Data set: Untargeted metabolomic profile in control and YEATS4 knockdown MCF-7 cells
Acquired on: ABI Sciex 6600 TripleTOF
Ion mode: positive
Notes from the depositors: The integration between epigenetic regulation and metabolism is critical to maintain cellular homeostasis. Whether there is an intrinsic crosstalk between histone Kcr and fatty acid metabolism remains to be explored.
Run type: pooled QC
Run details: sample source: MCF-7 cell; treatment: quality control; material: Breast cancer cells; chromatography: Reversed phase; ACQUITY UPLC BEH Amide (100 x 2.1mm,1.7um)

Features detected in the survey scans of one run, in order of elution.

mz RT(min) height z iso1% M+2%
274.920 5.62 1.7e4 - - -
284.021 5.64 6.2e4 - - -
307.982 5.64 3.6e4 - - -
234.926 5.64 3.4e4 - - -
389.988 5.64 1.6e4 - - -
120.006 5.65 7.9e4 - - -
242.007 5.65 2.7e4 - - -
265.969 5.65 2.5e4 - - -
331.944 5.65 1.6e4 - - -
162.118 5.66 5.1e5 1 6 -
122.075 5.66 1.0e5 1 7 -
639.767 5.66 2.2e4 2 54 -
628.777 5.66 2.2e4 2 58 -
634.357 5.67 7.0e4 1 29 6
265.122 5.70 2.6e5 1 11 3
144.052 5.70 4.9e4 1 7 6
156.081 5.70 3.1e4 1 6 -
132.080 5.74 1.9e4 1 6 -
244.138 5.75 2.7e4 1 10 -
148.048 5.76 4.3e4 - - -
120.069 5.76 3.5e4 1 6 -
129.070 5.76 3.0e4 - - -
74.062 5.76 2.2e4 1 4 -
949.384 5.76 1.6e4 1 47 -
170.098 5.78 9.5e4 1 7 1
124.090 5.78 5.3e4 1 6 -
219.141 5.78 2.0e4 - - -
217.137 5.78 1.8e4 - - -
229.164 5.79 6.5e4 - - -
191.046 5.81 9.7e4 - - -
527.164 5.81 7.4e4 1 14 2
359.105 5.81 5.6e4 1 8 2
695.223 5.81 4.8e4 1 18 4
130.054 5.82 2.2e6 1 4 1
147.082 5.82 1.1e6 1 4 -
84.047 5.82 5.6e5 1 4 -
169.064 5.82 2.1e5 - - -
151.052 5.82 8.9e4 - - -
152.036 5.82 5.9e4 1 6 1
863.282 5.82 2.6e4 1 27 -
101.073 5.82 2.5e4 - - -
102.057 5.82 1.7e4 1 8 -
331.105 5.83 2.8e4 - - -
110.111 5.86 4.0e4 1 6 -
93.084 5.86 2.4e4 1 4 -
106.052 5.87 3.0e4 1 5 -
745.453 5.88 9.4e5 1 32 7
767.434 5.88 4.6e4 1 35 10
241.164 5.90 2.2e5 1 11 1
146.123 5.92 1.9e6 - - -
87.046 5.92 2.7e4 - - -
385.144 5.98 1.9e4 1 18 6
156.083 5.99 4.7e5 1 5 -
110.075 6.00 3.6e5 1 4 -
178.064 6.00 3.5e4 1 7 -
83.062 6.00 1.8e4 - - -
349.131 6.03 7.2e4 1 11 4
118.089 6.03 1.7e4 1 6 -
160.139 6.04 6.8e5 1 7 -
705.276 6.04 2.6e4 1 24 6
537.217 6.05 7.2e5 - - -
258.121 6.06 1.4e7 1 7 1
515.235 6.06 1.1e6 1 17 4
794.332 6.06 5.3e5 1 26 7
1051.446 6.06 1.3e5 1 37 14
772.346 6.06 1.1e5 1 34 11
810.304 6.06 5.9e4 1 31 14
665.771 6.06 3.7e4 2 51 -
356.091 6.06 1.9e4 1 8 -
534.207 6.06 1.6e4 2 36 -
654.777 6.06 1.6e4 2 59 -
104.110 6.07 2.5e5 1 6 -
257.335 6.07 2.5e4 - - -
277.094 6.07 2.1e4 2 20 -
662.765 6.07 1.8e4 2 54 -
405.651 6.07 1.8e4 - - -
553.189 6.08 9.6e4 1 25 11
221.026 6.08 2.1e4 1 8 -
280.103 6.09 5.9e5 1 9 2
538.219 6.09 1.2e5 1 22 4
284.118 6.09 3.8e4 - - -
362.098 6.10 6.8e4 1 15 6
734.306 6.10 2.0e4 - - -
361.101 6.10 2.0e4 - - -
159.082 6.11 1.9e5 - - -
296.078 6.11 1.6e5 1 13 9
477.191 6.11 2.4e4 - - -
176.109 6.12 1.1e5 1 7 -
113.074 6.12 2.7e4 - - -
70.067 6.12 2.0e4 - - -
198.091 6.13 6.8e4 - - -
216.071 6.18 5.5e5 1 5 1
431.137 6.18 2.3e5 1 9 -
238.054 6.18 1.6e5 1 5 -
198.060 6.18 9.8e4 - - -
453.118 6.18 3.6e4 1 12 -
134.048 6.18 3.1e4 1 6 -
195.010 6.18 2.7e4 - - -
158.050 6.18 1.7e4 - - -
375.213 6.19 2.7e4 1 17 -
254.028 6.19 2.1e4 - - -
156.083 6.21 3.1e5 1 5 -
110.075 6.21 2.2e5 1 5 -
148.066 6.22 1.2e6 1 5 1
130.054 6.22 1.1e6 1 4 1
84.048 6.22 6.8e5 1 3 -
102.059 6.22 1.4e5 1 4 -
333.072 6.22 2.3e4 1 12 -
786.198 6.23 2.1e4 1 37 10
290.145 6.24 3.9e4 - - -
198.092 6.24 3.1e4 1 7 -
721.392 6.24 2.4e4 1 44 11
170.098 6.26 3.1e4 - - -
365.121 6.27 3.6e4 - - -
262.138 6.27 1.8e4 - - -
330.086 6.28 2.5e5 1 10 5
346.060 6.28 5.7e4 1 16 -
179.055 6.29 4.7e5 1 6 5
233.068 6.29 1.0e5 1 11 -
291.076 6.29 2.3e4 1 15 -
308.104 6.30 7.7e6 1 10 3
615.199 6.30 8.9e4 1 23 12
162.027 6.30 5.9e4 - - -
666.160 6.30 5.1e4 1 28 8
116.037 6.30 2.1e4 - - -
653.147 6.30 2.0e4 1 38 26
307.161 6.30 1.8e4 - - -
134.049 6.31 6.1e4 1 7 -
405.226 6.32 2.0e4 1 30 -
343.135 6.33 1.7e4 1 16 -
365.119 6.34 5.3e4 1 14 -
124.090 6.35 2.1e4 - - -
384.130 6.37 3.6e4 1 21 -
302.146 6.37 2.2e4 1 13 -
276.177 6.37 1.8e4 1 14 -
242.087 6.38 2.2e4 - - -
474.190 6.38 1.7e4 - - -
361.197 6.40 3.0e5 1 15 2
417.288 6.40 2.4e4 - - -
401.229 6.43 7.0e4 1 18 -
415.159 6.45 1.6e4 1 18 -
377.229 6.50 3.3e4 1 17 -
429.173 6.52 5.3e4 1 18 6
245.124 6.53 6.9e5 1 8 1
389.191 6.53 2.0e4 1 23 -
391.209 6.55 3.6e4 1 14 -
351.111 6.58 3.1e4 - - -
331.123 6.58 2.1e4 - - -
246.165 6.58 1.8e4 1 12 -
347.098 6.58 1.6e4 - - -
458.253 6.59 2.4e4 1 22 -
177.038 6.60 1.8e4 - - -
276.177 6.61 1.6e4 1 13 -
231.106 6.63 1.2e5 1 9 -
227.122 6.63 5.5e4 1 10 -
333.190 6.63 4.1e4 1 14 -
306.087 6.63 2.4e4 - - -
960.455 6.63 2.2e4 1 43 -
213.131 6.64 2.9e4 1 12 -
262.160 6.64 1.9e4 1 12 -
361.186 6.66 2.0e4 - - -
385.187 6.67 1.8e4 1 22 -
229.128 6.70 4.2e5 1 9 -
1031.497 6.70 2.6e4 1 42 15
231.106 6.71 6.9e4 1 10 -
430.247 6.71 2.2e4 1 20 -
345.119 6.71 1.9e4 - - -
293.111 6.72 3.6e5 1 9 -
473.139 6.72 1.0e5 - - -
344.080 6.72 1.8e4 - - -
565.162 6.73 8.2e4 1 21 11
426.064 6.73 6.8e4 - - -
348.085 6.75 2.6e6 1 10 1
136.066 6.75 7.8e4 - - -
276.129 6.75 2.4e4 1 15 3
363.201 6.76 1.9e4 1 17 -
405.026 6.77 1.3e5 1 10 3
168.071 6.77 1.2e5 1 8 -
422.053 6.77 7.9e4 1 9 3
630.096 6.77 5.0e4 1 20 6
608.115 6.78 1.2e6 1 17 4
204.094 6.78 4.3e5 1 8 -
138.059 6.78 2.8e5 1 8 -
1012.138 6.78 8.9e4 1 28 10
625.142 6.78 6.0e4 1 20 -
955.194 6.78 5.7e4 1 29 10
809.046 6.78 4.1e4 1 20 -
186.083 6.80 2.9e5 1 8 1
144.070 6.80 1.3e5 1 6 -
407.182 6.80 9.0e4 1 18 4
126.058 6.80 3.9e4 - - -
96.047 6.80 2.0e4 - - -
98.987 6.83 4.8e4 - - -
173.026 6.83 2.8e4 1 5 -
332.575 6.84 4.3e5 2 21 -
123.059 6.84 2.5e5 1 5 -
542.091 6.84 1.6e5 1 16 3
524.080 6.84 9.4e4 1 16 4
428.053 6.84 4.5e4 1 13 4
333.577 6.84 1.9e4 2 20 -
664.145 6.85 3.3e6 1 19 5
686.125 6.85 3.8e4 1 25 6
1011.222 6.85 2.0e4 1 45 14
232.091 6.85 1.7e4 - - -
310.188 6.86 2.5e4 1 28 4
336.153 6.86 2.0e4 1 20 8
335.086 6.87 5.3e4 - - -
405.215 6.90 3.9e4 1 18 -
325.057 6.94 1.9e5 1 9 -
559.128 6.94 2.6e4 1 19 5
213.023 6.94 2.2e4 1 7 -
212.052 6.96 2.1e5 - - -
489.135 6.97 3.8e5 1 13 2
550.150 6.97 6.7e4 1 22 10
324.071 6.97 3.7e4 - - -
112.053 6.97 1.7e4 - - -
148.065 6.98 2.0e5 - - -
305.109 6.98 2.0e5 - - -
327.093 6.98 6.6e4 1 12 -
584.112 6.98 6.2e4 1 17 4
615.180 6.98 3.3e4 1 20 5
567.085 6.98 1.8e4 - - -
405.025 6.99 1.4e5 1 9 3
247.103 6.99 5.6e4 1 12 -
422.053 6.99 4.0e4 - - -
568.161 7.01 6.8e4 1 24 11
490.245 7.01 3.6e4 1 20 4
487.281 7.01 2.0e4 1 23 4
293.109 7.03 5.2e4 1 13 3
447.086 7.03 3.5e4 1 15 -
315.092 7.04 1.2e5 1 10 -
322.082 7.04 3.9e4 1 12 -
170.098 7.05 1.6e4 - - -
156.082 7.08 9.1e4 1 6 -
110.075 7.08 6.4e4 1 6 -
277.149 7.08 2.2e4 1 12 -
223.083 7.09 1.2e5 1 7 4
284.065 7.12 3.8e4 1 10 3
356.090 7.12 3.6e4 1 10 -
304.173 7.12 2.6e4 - - -
444.050 7.16 2.5e4 1 13 -
261.046 7.20 2.7e4 - - -
283.029 7.20 2.0e4 - - -
170.064 7.21 3.2e4 1 7 -
234.096 7.23 5.4e4 1 11 -
112.054 7.23 1.8e4 - - -
277.114 7.24 7.9e4 1 9 -
324.073 7.24 5.5e4 - - -
329.206 7.28 3.5e4 1 14 -
340.094 7.28 3.3e4 1 12 -
364.080 7.31 1.1e5 1 10 2
152.062 7.31 2.3e4 1 7 -
291.141 7.38 2.2e5 1 8 1
399.160 7.38 3.2e4 1 17 5
351.712 7.38 2.5e4 2 34 -
335.076 7.43 2.2e4 1 12 -
247.103 7.45 1.9e4 - - -
612.155 7.47 7.1e4 1 24 11
550.150 7.49 2.0e4 1 23 8
598.092 7.55 1.7e5 1 20 7
581.064 7.55 9.0e4 1 17 8
422.053 7.55 7.3e4 1 14 5
405.024 7.56 2.4e5 1 9 -
764.140 7.56 3.1e4 1 28 12
603.048 7.56 2.9e4 1 21 8
86.099 7.59 3.8e4 - - -
166.068 7.59 1.8e4 - - -
322.090 7.60 1.9e5 1 12 3
304.079 7.60 5.8e4 1 13 3
428.053 7.60 4.6e4 - - -
527.148 7.60 3.0e4 1 23 7
344.071 7.60 2.7e4 1 8 -
184.080 7.64 6.1e6 1 5 -
125.003 7.64 8.1e4 - - -
367.154 7.65 1.0e6 1 10 2
427.122 7.65 3.8e4 - - -
550.226 7.65 2.3e4 1 17 -
584.156 7.66 2.6e4 - - -
186.084 7.67 4.7e4 - - -
104.110 7.67 1.9e4 1 7 -
424.117 7.70 1.4e5 1 14 -
98.987 7.72 2.2e4 - - -
206.062 7.75 4.1e4 - - -
203.157 7.80 4.2e4 1 12 -
744.112 7.81 4.9e4 1 33 -
613.187 7.82 1.6e6 1 22 -
307.096 7.82 3.5e5 2 28 -
464.098 7.82 3.7e4 1 20 6
616.186 7.82 3.4e4 - - -
484.135 7.82 3.1e4 1 18 19
796.259 7.82 2.3e4 1 37 24
635.169 7.84 2.9e4 1 31 17
955.656 7.88 2.6e4 - - -
955.785 7.88 2.6e4 - - -
955.533 7.89 1.9e4 2 99 -
234.095 7.90 5.6e4 1 12 -
123.058 7.90 3.2e4 - - -
611.587 7.91 4.0e4 - - -
611.337 7.91 2.9e4 2 87 -
1152.454 7.91 2.5e4 1 46 21
814.786 7.91 1.7e4 3 123 -
637.838 7.94 2.2e4 2 63 -
888.824 7.95 1.1e5 3 123 -
667.120 7.95 2.8e4 - - -
667.371 7.95 2.2e4 - - -
437.279 7.99 4.3e4 2 53 -
375.238 8.00 9.4e4 1 20 -
971.668 8.00 3.9e4 - - -
971.415 8.00 2.1e4 2 100 -
188.121 8.00 2.1e4 2 21 -
863.819 8.00 2.0e4 - - -
863.592 8.00 1.7e4 3 106 -
971.542 8.01 3.3e4 - - -
971.793 8.01 2.3e4 - - -
863.704 8.01 1.6e4 3 121 -
681.624 8.02 1.7e4 - - -
948.505 8.04 7.1e4 - - -
948.255 8.04 6.6e4 2 71 -
948.004 8.04 3.7e4 1 95 -
262.060 8.06 2.1e5 1 10 4
242.651 8.08 4.7e5 2 25 -
484.295 8.08 1.7e5 1 25 6
247.102 8.08 1.6e4 1 19 -
705.060 8.10 3.9e4 3 92 -
717.896 8.11 2.4e4 2 46 -
480.796 8.15 2.9e4 2 54 -
710.109 8.19 6.8e4 - - -
621.598 8.19 2.2e4 - - -
709.965 8.20 7.2e4 1 3 -
709.820 8.20 6.7e4 1 8 -
828.124 8.20 5.9e4 1 7 -
827.957 8.20 4.9e4 3 116 -
710.251 8.20 4.6e4 - - -
828.461 8.20 4.2e4 - - -
993.548 8.20 3.4e4 1 12 -
621.345 8.20 3.0e4 - - -
710.395 8.20 2.8e4 - - -
993.749 8.20 2.7e4 1 8 -
709.678 8.20 2.5e4 1 33 -
993.348 8.20 2.5e4 1 30 -
621.470 8.20 2.4e4 - - -
621.219 8.20 2.2e4 - - -
827.791 8.20 2.1e4 1 66 -
993.950 8.20 1.8e4 - - -
710.538 8.20 1.8e4 - - -
147.117 8.24 3.3e4 1 7 -
130.090 8.25 4.1e4 1 8 -
84.083 8.25 2.2e4 1 7 -
189.167 8.34 6.8e4 1 11 1
246.192 8.49 1.8e5 1 10 1
161.134 8.50 1.9e4 1 8 -
144.106 8.50 1.8e4 - - -
357.264 8.55 5.8e4 1 16 2
243.168 8.60 6.4e4 2 25 -
175.125 8.61 1.6e5 - - -
399.160 8.62 3.0e4 - - -
369.265 8.67 8.1e4 1 19 -
170.098 8.76 1.9e4 - - -
156.083 8.89 1.7e5 - - -
110.075 8.90 1.2e5 - - -
